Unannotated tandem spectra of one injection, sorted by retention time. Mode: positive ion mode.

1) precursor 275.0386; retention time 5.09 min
mz,intensity
123.0012,152
124.0081,47
128.0642,94
129.0716,66
158.9775,999
159.9806,65
160.9745,491
162.0253,41

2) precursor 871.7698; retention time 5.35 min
mz,intensity
175.0900,88
191.1109,29
203.0866,76
260.1068,93
302.1595,56
345.1923,143
354.1416,31
373.1886,191
391.1694,33
428.2325,56
482.2341,29
488.1624,32
504.2300,39
587.3401,32
592.2184,33
698.7009,33
704.3934,32
725.0528,33
748.0332,45
771.7679,39
831.4238,33
847.7566,35
848.0794,37
849.1044,33
866.1018,83
866.7446,36
867.0825,34
871.7703,999

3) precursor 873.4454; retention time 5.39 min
mz,intensity
127.0880,43
143.1316,42
175.0934,131
184.1125,45
203.0841,136
260.1023,133
345.1942,175
373.1932,195
375.1955,56
382.2019,46
504.2339,106
522.3071,59
624.8984,42
703.3882,40
705.2990,43
731.3806,42
747.4048,50
774.3890,49
777.9339,65
778.4327,75
848.1028,60
864.4954,40
866.4435,51
871.4333,750
871.7687,999
871.9067,65
873.4474,46

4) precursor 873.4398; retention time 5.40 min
mz,intensity
127.0940,94
175.0961,122
175.1671,62
201.1303,77
203.0917,66
262.1049,66
274.1683,62
345.1971,302
373.1920,200
374.1997,129
428.2343,113
502.7585,80
504.2362,63
689.3245,62
703.3633,63
722.3572,65
774.4094,96
796.4492,65
828.4380,67
841.3735,67
842.7357,73
856.1685,87
866.0949,114
870.3583,64
871.4331,705
871.5112,64
871.7741,999
871.9108,117

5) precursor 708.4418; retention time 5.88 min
mz,intensity
104.0585,64
139.0702,50
144.1132,51
184.0754,139
190.0816,44
191.0866,48
217.1305,44
227.0166,51
256.1578,48
268.1628,46
275.0383,51
284.1888,51
285.0248,58
285.1587,57
327.1971,46
393.0871,69
437.1926,999
438.1930,332
439.1933,82
500.1738,54
534.2190,54
548.9269,48
564.8632,64
566.8041,80
571.4929,46
620.9149,51
626.8216,53
686.8705,65

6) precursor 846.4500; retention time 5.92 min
mz,intensity
86.1037,123
119.0848,246
135.0824,110
147.0733,84
185.0415,78
207.9952,97
251.1175,75
279.0431,75
291.1565,75
295.1207,112
296.1233,81
312.1573,79
322.2387,95
345.1503,77
415.2159,338
433.2474,76
437.1929,999
453.1677,94
557.3195,114
566.7682,94
625.8677,85
690.2211,81
745.3966,111
755.1483,75
808.9250,82
830.5038,91
831.3256,110
843.6175,82

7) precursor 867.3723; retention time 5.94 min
mz,intensity
86.0999,52
96.0926,56
120.0828,51
137.0560,44
173.1318,47
183.1521,64
186.0859,41
247.1567,43
248.1517,46
267.2704,67
330.1850,52
437.1948,130
445.1800,41
451.8674,50
453.1650,999
454.1699,283
481.0720,44
518.2743,44
536.2628,41
563.2607,62
565.9337,51
579.8085,47
604.5574,50
605.5631,52
606.5515,41
691.4065,44
756.9581,47
828.4072,41

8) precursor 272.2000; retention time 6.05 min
mz,intensity
130.0653,80
146.0723,56
154.9403,35
159.0690,819
159.1131,51
160.0734,205
168.0842,83
170.0643,42
171.9597,36
172.0765,567
173.0837,203
184.0757,604
185.0843,198
186.0900,220
198.0906,47
270.1828,127
272.1986,999

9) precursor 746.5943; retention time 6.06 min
mz,intensity
127.0422,62
161.1279,45
184.0748,999
215.1365,44
240.0856,44
245.1216,45
266.2543,61
281.1596,43
285.1906,45
308.2921,57
339.2821,52
360.3419,47
385.1901,42
396.8846,41
437.1964,218
438.2069,42
470.2484,60
559.0162,49
603.5292,121
604.5469,73
605.5386,334
606.5477,148
607.5586,71
630.8691,49
647.3306,41
744.5717,44

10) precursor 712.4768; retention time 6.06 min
mz,intensity
123.0841,47
136.0773,59
159.0976,49
173.0917,46
199.1842,57
215.1358,63
251.2518,54
256.1648,50
262.2517,73
280.2614,999
281.2698,175
298.2732,59
356.2385,69
371.1354,45
432.8715,45
437.1951,611
438.1940,115
453.1768,48
454.1761,44
473.4654,45
518.2985,44
520.3741,68
557.3234,61
565.9270,62
652.6624,64
656.3200,62
688.3624,44
701.3375,47

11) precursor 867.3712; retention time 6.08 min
mz,intensity
453.1661,999
454.1705,265
455.1656,106

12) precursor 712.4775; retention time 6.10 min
mz,intensity
280.2632,999
281.2650,165
298.2747,102
437.1912,106
438.1976,55

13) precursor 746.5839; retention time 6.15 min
mz,intensity
184.0745,999
185.0752,91
203.1128,52
330.1617,41
361.2705,45
468.2037,49
472.2211,46
603.5311,240
604.5321,65
605.4944,54
605.5432,544
606.5476,263
607.5572,47
627.7710,43
633.4601,47
648.1478,49
651.7175,58
726.3421,48
744.5850,47

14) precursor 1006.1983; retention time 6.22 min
mz,intensity
136.0777,319
267.1156,145
283.1294,533
284.1294,102
295.1109,163
343.1955,122
396.1715,93
414.1668,999
415.1673,258
513.2331,471
514.2387,97
701.3099,133
857.4013,103
866.4694,84
866.7998,237
867.1436,98
867.4760,100
868.1272,78
910.1505,110
910.4703,102
910.8434,156
911.1572,78
964.8205,132
965.1583,108
998.2195,81
998.8428,90
1004.1999,193
1004.5251,251

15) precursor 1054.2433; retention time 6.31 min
mz,intensity
169.0680,45
181.0925,50
224.0799,42
228.1319,42
229.1571,62
261.1206,117
337.1262,53
341.1525,42
358.1714,999
359.1752,108
433.2247,52
765.0206,52
769.9044,47
800.4296,41
851.8512,50
873.4575,50
883.7490,47
885.4167,42
890.6509,41
897.6800,49
912.2979,42
931.0537,41
932.4658,42
944.6200,46
961.2164,63
973.7861,40
982.4873,41
1049.5245,43

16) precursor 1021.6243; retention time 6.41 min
mz,intensity
140.0729,49
176.0608,50
179.0649,58
184.0733,719
361.2690,82
364.2688,57
379.2152,62
440.3558,49
481.2394,57
483.2684,52
502.2809,53
502.3873,72
520.3349,999
521.3411,206
522.3423,128
524.2683,118
542.3238,318
653.4479,54
667.0162,57
671.8152,56
676.1656,54
722.5255,62
767.5134,55
815.9647,50
825.9344,60
916.5034,58
975.9830,78
997.1808,54

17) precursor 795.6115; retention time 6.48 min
mz,intensity
111.1178,43
135.1181,69
145.0974,56
149.1340,45
163.0437,64
184.0738,999
185.0777,152
208.0029,56
267.2645,56
290.9091,40
339.2881,67
343.1809,42
358.2348,43
542.3215,54
589.1957,50
605.5486,91
606.5542,347
607.5530,324
608.5695,41
623.4309,53
628.5339,41

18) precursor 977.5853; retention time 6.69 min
mz,intensity
104.1132,68
264.2669,95
266.2505,59
271.2465,68
313.2798,316
339.2902,145
387.2893,58
427.2554,60
436.2859,234
437.2803,220
454.2918,999
454.4020,77
455.2982,180
476.2640,60
496.3407,852
497.3445,82
518.3169,286
519.3292,125
524.3007,144
527.3116,56
546.2754,60
585.2065,53
631.6225,109
771.8415,61
808.4630,53
836.4567,67
852.0001,84
975.5769,68

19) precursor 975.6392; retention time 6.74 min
mz,intensity
104.1090,62
123.1187,43
184.0750,118
185.0761,82
264.2661,157
339.2881,150
480.3285,49
485.2588,70
496.3379,999
497.3401,223
498.3432,54
522.3632,167
523.5023,43
544.3338,258
545.3354,46
612.6084,91
630.6166,205
631.6144,100

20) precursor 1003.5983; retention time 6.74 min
mz,intensity
184.0748,530
185.0761,63
339.2884,289
340.2956,64
480.3071,115
522.3522,999
523.3583,317
544.3365,60

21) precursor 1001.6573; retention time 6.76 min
mz,intensity
184.0742,427
185.0826,57
339.2874,122
480.3072,97
504.3415,52
522.3538,999
523.3583,295
544.3339,112

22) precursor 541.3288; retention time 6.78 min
mz,intensity
104.1094,67
146.9835,376
164.9951,45
184.0753,80
240.0986,98
339.2878,442
340.2910,103
361.2690,45
372.1955,47
485.2642,999
486.2693,77
541.3268,188

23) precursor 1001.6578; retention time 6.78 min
mz,intensity
184.0732,458
324.2899,46
366.1504,42
480.3025,54
481.3244,42
504.3416,71
522.3546,999
523.3568,168
524.3647,136
544.3319,153

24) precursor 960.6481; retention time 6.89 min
mz,intensity
104.1102,151
184.0710,132
209.1346,42
244.1686,48
339.2903,145
438.2965,61
439.2982,50
480.3340,91
482.3577,41
504.3384,70
522.3542,999
523.3552,192
524.3543,70
590.7975,43
595.3466,41
603.2656,60
742.5682,46

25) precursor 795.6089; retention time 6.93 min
mz,intensity
184.0738,999
185.0782,55
605.5373,40
606.5500,254
607.5523,140
735.5353,53

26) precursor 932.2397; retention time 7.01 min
mz,intensity
297.1614,61
311.3092,69
429.2229,64
464.3130,999
465.3138,388
466.3232,286
467.3338,95
468.3115,79
469.3069,81
485.2462,84
508.3738,169
530.3600,150
545.2287,80
568.4189,67
594.0076,68
629.5281,65
655.5806,156
686.2946,64
740.3427,76
742.3862,85
773.5167,68
792.4078,100
798.0844,60
828.4959,59
834.6519,71
841.4216,86
860.8543,82
927.7543,119

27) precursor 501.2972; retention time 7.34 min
mz,intensity
111.1194,43
120.9681,42
135.1198,41
153.1286,50
209.1100,41
228.9750,55
341.3080,184
347.0469,65
361.2700,154
443.2556,112
461.2623,999

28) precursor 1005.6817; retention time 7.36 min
mz,intensity
104.1058,58
184.0741,114
482.3160,42
504.2968,80
506.3604,57
524.3699,999
525.3778,359
526.2935,60
526.3813,42
546.3572,102
562.3348,41
602.2767,43
635.7423,41
782.5477,63
843.5395,48
862.4658,43
921.5402,43

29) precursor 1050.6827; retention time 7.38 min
mz,intensity
104.1088,74
184.0746,62
487.2757,67
488.2828,63
524.3702,347
525.3754,199
527.3131,48
546.3501,999
547.3516,216
1047.7410,141
1048.7495,45

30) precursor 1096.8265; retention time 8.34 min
mz,intensity
265.2772,40
288.1232,42
300.1385,41
339.2939,47
418.1453,63
708.4702,48
709.5063,65
747.4509,46
747.6035,87
757.5375,46
764.5488,162
765.5405,89
768.5886,999
769.5927,341
770.5967,203
770.8044,63
771.0853,45
771.6000,57
782.5546,46
783.5735,59
790.5101,43
790.5726,49
795.6061,110
810.5776,60
826.6800,42
865.5969,47

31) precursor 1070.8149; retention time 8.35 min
mz,intensity
120.0914,98
184.0725,152
351.1784,64
473.2442,56
536.4013,54
558.2405,66
565.5488,54
605.5760,50
709.4740,62
737.5207,51
741.5551,88
742.4566,54
742.5684,999
743.5791,346
744.5726,116
745.5755,57
758.5120,52
764.5405,56
768.5872,221
769.6661,62
770.6003,91
773.6465,49
786.6382,70
794.5952,85
809.6647,53
880.7208,51
969.4998,54
1068.1035,67

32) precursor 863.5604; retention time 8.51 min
mz,intensity
99.1244,87
184.0739,372
185.0762,74
209.0106,57
247.2346,74
256.2632,59
337.2713,87
374.3825,66
387.2841,80
388.2954,78
389.3214,57
390.3027,65
421.2631,62
427.3156,70
505.8665,64
517.4216,62
519.3719,62
601.5096,141
602.5172,59
603.5312,999
604.5409,408
605.5428,468
606.5434,71
719.6231,74
721.6372,105
801.5737,62
859.6981,64
860.4716,96

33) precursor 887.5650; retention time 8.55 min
mz,intensity
124.1201,52
147.1177,68
148.1238,45
155.0291,51
161.1349,45
184.0742,304
185.0795,108
203.1769,76
267.2713,67
269.2224,57
283.0155,206
339.2911,43
341.3047,482
342.3091,86
577.5178,42
625.5182,59
626.5134,88
627.5295,999
628.5401,386
629.5522,397
629.6467,49
630.5515,175
742.5590,44
762.5733,44
883.7481,57
884.7534,70
885.5392,122

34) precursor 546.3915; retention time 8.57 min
mz,intensity
105.0787,116
115.0738,87
117.0743,86
119.0880,588
123.1198,86
135.0853,87
147.1200,61
161.1332,67
175.1506,72
180.1929,77
191.1419,73
199.1296,93
207.2146,85
210.1505,86
263.1240,99
277.2727,69
279.1740,81
319.1021,61
326.2200,63
340.2459,77
353.2149,75
357.3526,65
374.3775,999
375.3823,219
392.3859,242
393.3882,277
472.3505,240
529.3691,94

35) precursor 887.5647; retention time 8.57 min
mz,intensity
145.1057,47
155.0224,41
184.0738,475
191.1900,43
265.2599,44
269.2248,64
283.0181,196
322.2933,49
341.3023,392
342.3049,59
360.2205,49
361.2674,53
603.5510,40
625.5195,111
627.5353,999
628.5400,126
629.5497,427
630.5643,70
631.5396,58
884.7612,51
885.5653,53

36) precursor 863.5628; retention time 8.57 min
mz,intensity
110.1103,45
119.0839,50
121.0712,61
149.1345,45
179.1463,64
184.0755,305
184.1168,52
217.1450,61
230.1459,48
263.2353,66
307.1650,42
341.3050,71
361.2663,96
365.2292,44
388.2899,46
390.3186,66
395.3536,44
474.3815,40
587.4250,49
601.5219,72
603.5355,999
604.5325,465
605.5452,111
606.5434,54
658.6172,43
721.6841,42
746.6069,62
863.5673,59

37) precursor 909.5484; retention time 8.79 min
mz,intensity
111.0797,75
121.1002,69
157.0868,49
181.1226,54
184.0736,999
184.1884,67
185.0744,101
239.1180,44
283.0186,457
284.0208,54
296.1915,45
306.9789,53
341.3170,50
367.1101,61
369.3748,60
566.8319,47
597.4288,59
603.4175,44
604.5352,45
619.4504,55
628.5266,81
629.5365,185
630.5531,166
647.5031,52
905.7132,59
906.7485,124
907.7162,68
909.5441,112

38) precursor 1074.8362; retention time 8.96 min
mz,intensity
683.4969,116
684.5120,90
741.5752,43
742.5682,999
743.5753,420
744.5798,124
744.8619,45
768.5944,65
783.5670,47
790.5704,41
816.5831,41

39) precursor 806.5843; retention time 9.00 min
mz,intensity
146.9839,142
184.0745,999
185.0771,86
203.1799,43
361.2726,101
623.5011,73
625.5172,103
626.5165,41
747.4872,110
749.5060,134
751.5220,45

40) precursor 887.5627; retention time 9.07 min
mz,intensity
93.0702,66
98.9844,68
120.1084,65
146.9911,85
169.0948,74
184.0741,916
185.0791,150
259.2502,74
260.2130,68
283.0186,453
340.3030,68
341.3015,405
342.3084,104
395.3134,61
435.2281,65
483.2267,94
520.3618,73
526.3248,65
603.5393,81
625.5104,172
626.5347,63
627.5342,999
628.5380,266
629.5555,433
631.5569,76
790.5546,81
825.7713,69
885.5261,132

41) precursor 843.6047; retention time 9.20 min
mz,intensity
146.9813,47
184.0745,999
185.0775,42
655.5651,63
659.5275,66
660.5358,50
783.5308,119
784.5463,80
785.5404,71
843.6081,79

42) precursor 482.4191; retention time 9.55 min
mz,intensity
85.0331,216
86.1023,83
125.0607,69
126.1005,60
135.1228,63
140.1202,57
144.1071,81
155.0880,57
162.1128,60
163.1479,52
195.0989,72
221.1909,54
256.1634,87
263.1328,56
269.1750,58
281.1332,61
290.2874,57
291.1165,53
294.2686,52
321.3166,98
324.2686,110
339.1744,58
339.2847,108
340.2914,90
353.2732,61
449.3541,55
466.3281,72
482.4192,999

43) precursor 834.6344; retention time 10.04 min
mz,intensity
95.0893,75
146.9817,45
184.0751,999
361.2735,417
362.2781,114
363.2961,43
474.3657,55
649.5181,78
652.5980,59
695.6307,51
773.4992,89
775.5204,97
832.5871,151

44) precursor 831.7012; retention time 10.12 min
mz,intensity
184.0748,999
185.0789,102
361.2752,116
362.2772,45
828.6715,44
829.6824,47

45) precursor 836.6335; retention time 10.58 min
mz,intensity
125.0035,43
133.0998,41
184.0747,999
185.0773,80
305.2523,51
337.2770,46
355.3147,50
361.2731,119
362.2826,47
446.3526,50
484.2849,46
652.5854,47
653.5479,87
693.6050,64
776.5832,96
777.5495,51
782.6150,64

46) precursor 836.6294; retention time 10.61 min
mz,intensity
86.0995,82
91.0596,67
93.0736,65
97.0674,61
107.0892,58
125.1357,68
135.1215,54
171.0556,52
184.0756,999
184.1157,65
191.1742,56
203.1768,85
208.0110,61
265.2715,53
361.2774,286
362.2781,70
390.3832,53
446.3311,52
472.3742,72
474.3687,52
492.2518,57
652.5363,93
653.5437,81
698.6414,61
718.4609,58
775.5463,68
776.5964,120
777.6173,65

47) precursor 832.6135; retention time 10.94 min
mz,intensity
86.1021,90
123.0452,51
125.0011,52
146.9844,45
147.1076,74
184.0729,999
184.1069,52
185.0785,70
203.1772,48
255.1264,54
269.2267,74
361.2733,172
388.2941,45
470.4429,49
478.3268,54
497.2728,59
507.2690,51
649.5152,52
650.4971,50
652.5964,77
653.5441,46
691.5907,50
760.6404,57
773.4954,71
774.5675,66
776.5906,119
777.5314,73
828.6907,76

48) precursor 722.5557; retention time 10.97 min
mz,intensity
184.0750,999
185.0758,70
361.2705,88
664.4799,41
720.5840,114
722.5536,659

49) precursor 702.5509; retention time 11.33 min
mz,intensity
109.1106,62
121.1044,48
123.1099,58
125.0965,63
184.0743,999
185.0784,90
186.0826,44
223.0888,47
267.2819,49
279.2678,40
281.2806,49
284.2940,111
290.2209,43
293.1782,63
337.2718,65
339.2864,247
341.2852,49
356.0727,55
364.2571,63
522.5204,156
561.5294,50
700.4492,45

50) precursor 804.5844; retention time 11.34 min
mz,intensity
120.9702,80
129.0582,45
141.0698,47
145.0520,45
146.9841,340
164.0112,51
164.9954,89
167.0037,49
184.0739,999
185.0732,52
287.2420,50
361.2775,196
362.2776,57
385.2701,45
441.2660,48
501.3178,49
603.5311,189
623.4849,63
625.5063,263
660.5697,43
661.5332,62
749.5027,355
750.5005,93
758.5303,47
759.5297,52
801.5498,47
801.5891,62
802.6863,44

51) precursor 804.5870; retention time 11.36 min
mz,intensity
146.9839,359
164.0098,142
164.9927,110
184.0737,999
185.0788,58
195.0000,43
361.2679,242
362.2759,45
445.3192,49
446.3289,40
492.3856,47
603.5369,177
625.5172,362
749.5110,437
750.5122,41
759.5291,51
760.5355,71
802.5537,56
802.6444,80

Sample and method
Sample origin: Homo sapiens
Instrument: maXis
Preparation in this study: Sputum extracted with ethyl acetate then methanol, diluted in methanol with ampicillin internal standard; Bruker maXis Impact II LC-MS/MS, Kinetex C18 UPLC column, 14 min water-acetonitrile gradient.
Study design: Longitudinal sputum samples from six adults with cystic fibrosis were collected over about a year through stable periods, exacerbations and antibiotic treatment. The study examines how the microbiome and metabolome change over time and across disease states.
Material: sputum
Method: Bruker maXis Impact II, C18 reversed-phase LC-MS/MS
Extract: ethyl acetate and methanol
Clinical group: cystic fibrosis
Title: Longitudinal CF Sputum Samples
Accession: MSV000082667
